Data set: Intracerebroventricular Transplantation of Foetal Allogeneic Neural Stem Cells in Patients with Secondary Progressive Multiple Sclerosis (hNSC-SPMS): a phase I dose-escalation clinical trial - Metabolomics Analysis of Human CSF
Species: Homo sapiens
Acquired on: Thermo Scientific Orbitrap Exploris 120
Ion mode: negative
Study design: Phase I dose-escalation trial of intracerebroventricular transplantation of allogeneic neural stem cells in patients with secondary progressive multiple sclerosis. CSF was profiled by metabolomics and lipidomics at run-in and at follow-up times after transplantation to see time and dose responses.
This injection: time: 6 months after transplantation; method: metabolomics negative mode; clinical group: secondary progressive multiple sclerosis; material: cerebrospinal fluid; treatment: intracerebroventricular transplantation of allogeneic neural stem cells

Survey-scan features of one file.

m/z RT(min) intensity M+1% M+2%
272.7951 0.67 9.7e6 - -
212.8393 0.67 5.7e6 - -
322.8560 0.67 3.1e6 - -
262.9003 0.67 2.3e6 - -
320.8590 0.67 2.3e6 - -
146.9831 0.67 2.1e7 - -
201.0380 0.67 1.3e7 - -
148.9801 0.67 7.0e6 - -
278.8298 0.67 6.9e6 - -
290.8484 0.67 6.2e6 - -
276.8327 0.67 5.1e6 - -
234.8868 0.67 2.6e6 - -
264.8973 0.67 2.5e6 - -
350.8040 0.67 2.4e6 - -
348.8069 0.67 2.1e6 - -
204.9416 0.67 1.9e6 - -
220.8711 0.67 1.8e6 - -
89.0244 0.68 6.6e7 4 1
116.9725 0.68 2.4e7 - -
269.0878 0.68 2.3e7 - -
102.9568 0.68 1.5e7 - -
171.0275 0.68 1.3e7 5 -
118.9696 0.68 7.9e6 - -
157.0119 0.68 6.0e6 - -
104.9539 0.68 4.9e6 - -
338.9372 0.68 4.0e6 - -
324.9217 0.68 3.3e6 - -
340.9342 0.68 3.3e6 - -
203.0205 0.68 2.6e6 - -
215.0328 0.68 9.6e7 7 33
87.0088 0.68 9.6e6 - -
362.9817 0.68 7.8e6 7 31
280.9786 0.68 6.5e6 - -
113.0244 0.68 5.5e6 - -
348.9660 0.68 5.2e6 - -
444.9848 0.68 5.2e6 - -
430.9691 0.68 4.0e6 - -
526.9879 0.68 2.5e6 - -
335.0337 0.68 2.4e6 - -
512.9723 0.68 2.3e6 - -
